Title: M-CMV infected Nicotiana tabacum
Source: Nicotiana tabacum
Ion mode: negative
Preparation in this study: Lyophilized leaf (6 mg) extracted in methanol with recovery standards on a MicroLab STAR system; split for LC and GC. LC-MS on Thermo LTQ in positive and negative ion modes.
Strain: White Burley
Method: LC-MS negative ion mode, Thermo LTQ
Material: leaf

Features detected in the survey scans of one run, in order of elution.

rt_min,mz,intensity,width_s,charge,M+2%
6.03,872.8,4.3e3,2,-,-
6.03,399.4,4.0e3,7,-,-
6.03,441.6,1.6e3,6,-,-
6.03,933.7,1.3e3,3,-,-
6.04,277.3,3.0e3,18,1,-
6.04,567.6,3.0e3,3,1,-
6.04,608.9,2.0e3,4,-,-
6.04,211.3,1.6e3,3,-,-
6.04,607.7,1.0e3,6,-,-
6.04,972.0,1.0e3,3,-,-
6.05,411.6,3.5e3,8,1,-
6.05,381.5,3.3e3,5,-,-
6.05,722.9,2.9e3,3,-,-
6.05,130.1,2.6e3,15,-,-
6.05,757.6,2.6e3,3,-,-
6.05,808.6,2.5e3,9,-,-
6.05,943.7,2.5e3,7,-,-
6.05,553.5,2.2e3,7,-,-
6.05,182.3,2.1e3,3,-,-
6.05,915.7,1.9e3,3,-,-
6.05,479.5,1.7e3,9,-,-
6.05,970.7,1.7e3,5,-,-
6.05,812.7,1.6e3,13,-,-
6.05,958.4,1.6e3,19,-,-
6.05,521.6,1.6e3,6,-,-
6.05,485.0,1.4e3,3,-,-
6.05,903.6,1.3e3,4,-,-
6.05,754.8,1.3e3,8,-,-
6.05,312.6,1.2e3,4,-,-
6.06,713.7,3.8e3,3,-,-
6.06,134.1,3.0e3,46,-,-
6.06,666.6,2.9e3,4,-,-
6.06,951.5,1.9e3,4,-,-
6.06,929.5,1.6e3,8,-,-
6.06,349.5,1.5e3,10,-,-
6.06,784.6,1.4e3,5,-,-
6.06,999.7,1.3e3,5,-,-
6.06,224.3,9.1e2,4,-,-
6.06,638.7,5.2e3,16,1,26
6.06,937.2,3.6e3,2,-,-
6.06,250.3,2.3e3,3,-,-
6.06,474.6,2.3e3,7,-,-
6.06,835.7,2.1e3,15,-,-
6.06,408.2,2.1e3,3,-,-
6.06,523.4,2.0e3,3,-,-
6.06,610.8,2.0e3,4,-,-
6.06,677.7,1.9e3,5,1,-
6.06,478.6,1.8e3,19,-,-
6.06,794.7,1.8e3,9,-,-
6.06,904.7,1.6e3,4,-,-
6.06,890.1,1.6e3,4,-,-
6.06,771.1,1.3e3,4,-,-
6.06,341.5,1.3e3,12,-,-
6.06,440.4,1.0e3,2,-,-
6.07,599.5,3.6e3,4,1,-
6.07,952.5,2.7e3,6,-,-
6.07,692.9,2.0e3,5,-,-
6.07,805.6,1.8e3,8,-,-
6.07,200.2,1.6e3,28,-,-
6.07,197.2,1.5e3,3,-,-
6.07,434.5,1.2e3,5,-,-
6.07,985.0,1.2e3,3,-,-
6.07,486.7,1.1e3,5,-,-
6.08,919.5,3.8e3,14,1,-
6.08,310.5,2.3e3,4,-,-
6.08,797.8,2.1e3,5,-,-
6.08,654.8,2.0e3,3,-,-
6.08,515.4,1.9e3,6,-,-
6.09,846.9,4.3e3,6,-,-
6.09,664.0,4.2e3,2,-,-
6.09,941.7,3.2e3,7,1,-
6.09,955.2,2.9e3,5,-,-
6.09,98.2,2.9e3,4,-,-
6.09,689.5,2.3e3,8,-,-
6.09,703.7,2.1e3,8,-,-
6.09,901.8,1.5e3,9,-,-
6.09,508.6,1.4e3,6,-,-
6.09,387.2,1.0e3,4,-,-
6.09,329.4,4.0e3,4,-,-
6.09,350.6,3.9e3,2,-,-
6.09,934.5,2.9e3,3,-,-
6.09,921.6,2.0e3,2,-,-
6.09,336.5,1.8e3,16,-,-
6.09,611.7,1.8e3,4,-,-
6.09,457.3,1.7e3,3,-,-
6.09,414.6,1.5e3,5,-,-
6.09,80.9,1.3e3,9,-,-
6.09,370.7,1.2e3,3,-,-
6.09,217.1,7.7e2,5,-,-
6.10,860.9,5.5e3,3,-,-
6.10,777.5,4.6e3,5,-,-
6.10,282.5,3.1e3,13,-,-
6.10,463.6,2.8e3,4,-,-
6.10,270.5,2.2e3,8,-,-
6.10,798.9,2.1e3,4,-,-
6.10,221.2,1.9e3,10,-,-
6.10,364.6,1.7e3,6,-,-
6.10,489.5,1.6e3,6,-,-
6.10,440.7,1.3e3,3,-,-
6.10,707.8,1.2e3,3,-,-
6.10,865.6,1.1e3,4,-,-
6.10,110.1,7.9e2,9,-,-
6.11,144.3,5.2e3,4,-,-
6.11,834.7,4.8e3,23,-,-
6.11,862.4,4.4e3,6,-,-
6.11,938.5,4.1e3,10,-,-
6.11,389.1,3.7e3,4,-,-
6.11,520.6,3.1e3,8,-,-
6.11,682.6,2.6e3,6,-,-
6.11,198.1,2.2e3,8,-,-
6.11,642.6,2.2e3,5,-,-
6.11,892.5,1.9e3,11,-,-
6.11,118.1,1.9e3,7,-,-
6.11,756.1,1.9e3,8,-,-
6.11,735.9,1.9e3,3,-,-
6.11,902.9,1.5e3,6,-,-
6.11,822.5,1.3e3,4,-,-
6.11,466.6,1.2e3,2,-,-
6.11,291.4,9.9e2,13,-,-
6.12,632.8,5.2e3,22,-,-
6.12,415.2,4.5e3,4,-,-
6.12,622.8,4.1e3,13,-,-
6.12,763.7,3.9e3,7,-,-
6.12,925.8,3.0e3,4,-,-
6.12,623.8,2.9e3,5,1,-
6.12,702.9,2.7e3,12,-,-
6.12,846.6,2.7e3,4,-,-
6.12,429.1,1.8e3,8,-,-
6.12,538.6,1.4e3,12,-,-
6.12,734.7,1.4e3,11,-,-
6.12,852.3,1.4e3,3,-,-
6.12,391.5,1.4e3,6,-,-
6.12,980.7,1.1e3,3,-,-
6.12,951.6,1.0e3,3,-,-
6.12,813.6,9.7e2,6,-,-
6.12,664.9,5.4e3,18,-,-
6.12,650.8,4.4e3,11,1,-
6.12,889.4,4.3e3,4,-,-
6.12,778.6,4.0e3,5,-,-
6.12,371.3,3.6e3,3,-,-
6.12,764.8,3.6e3,4,-,-
6.12,505.6,3.5e3,2,-,-
6.12,667.0,3.5e3,4,-,-
6.12,769.0,2.5e3,2,-,-
6.12,443.5,2.5e3,2,-,-
6.12,433.5,2.4e3,12,-,-
6.12,394.1,2.1e3,4,-,-
6.12,452.7,2.0e3,5,-,-
6.12,675.5,1.9e3,7,-,-
6.12,729.7,1.7e3,14,-,-
6.12,588.8,1.6e3,5,-,-
6.12,757.0,1.6e3,4,-,-
6.12,705.7,1.6e3,6,-,-
6.12,681.8,1.5e3,9,-,-
6.12,945.5,1.5e3,3,-,-
6.12,307.3,1.4e3,9,-,-
6.12,704.6,1.3e3,8,-,-
6.12,386.7,1.2e3,3,-,-
6.12,979.2,1.2e3,6,-,-
6.12,726.7,7.2e2,4,-,-
6.13,779.0,5.6e3,5,-,-
6.13,407.3,5.5e3,2,1,-
6.13,861.7,5.4e3,4,-,-
6.13,423.5,5.2e3,9,1,-
6.13,367.4,4.1e3,3,-,-
6.13,374.4,3.5e3,5,-,-
6.13,228.8,3.4e3,4,-,-
6.13,420.4,2.2e3,4,-,-
6.13,271.3,2.0e3,13,-,-
6.13,156.2,1.7e3,13,-,-
6.13,547.6,1.6e3,4,-,-
6.13,904.1,1.3e3,6,-,-
6.14,779.5,5.0e3,9,-,-
6.14,775.8,3.5e3,6,-,-
6.14,757.5,3.0e3,4,-,-
6.14,639.6,2.7e3,4,-,-
6.14,801.7,2.2e3,9,-,-
6.14,799.7,1.9e3,5,1,-
6.14,228.3,1.7e3,11,-,-
6.15,392.6,4.7e3,4,-,-
6.15,507.4,3.4e3,11,-,-
6.15,776.7,3.1e3,8,-,-
6.15,464.7,2.9e3,8,-,-
6.15,126.0,2.8e3,6,-,-
6.15,859.0,2.4e3,4,-,-
6.15,250.4,1.7e3,8,-,-
6.15,521.7,1.5e3,4,-,-
6.15,361.6,1.2e3,2,-,-
6.15,657.6,1.2e3,8,-,-
6.15,738.6,1.1e3,4,-,-
6.15,937.5,5.1e3,11,-,-
6.15,925.7,5.0e3,10,-,-
6.15,508.1,3.0e3,5,-,-
6.15,643.9,2.3e3,4,-,-
6.15,766.6,2.2e3,4,-,-
6.15,685.1,2.1e3,5,-,-
6.15,692.4,1.9e3,2,-,-
6.15,170.2,1.9e3,16,-,-
6.15,953.6,1.7e3,10,-,-
6.15,535.8,1.6e3,7,-,-
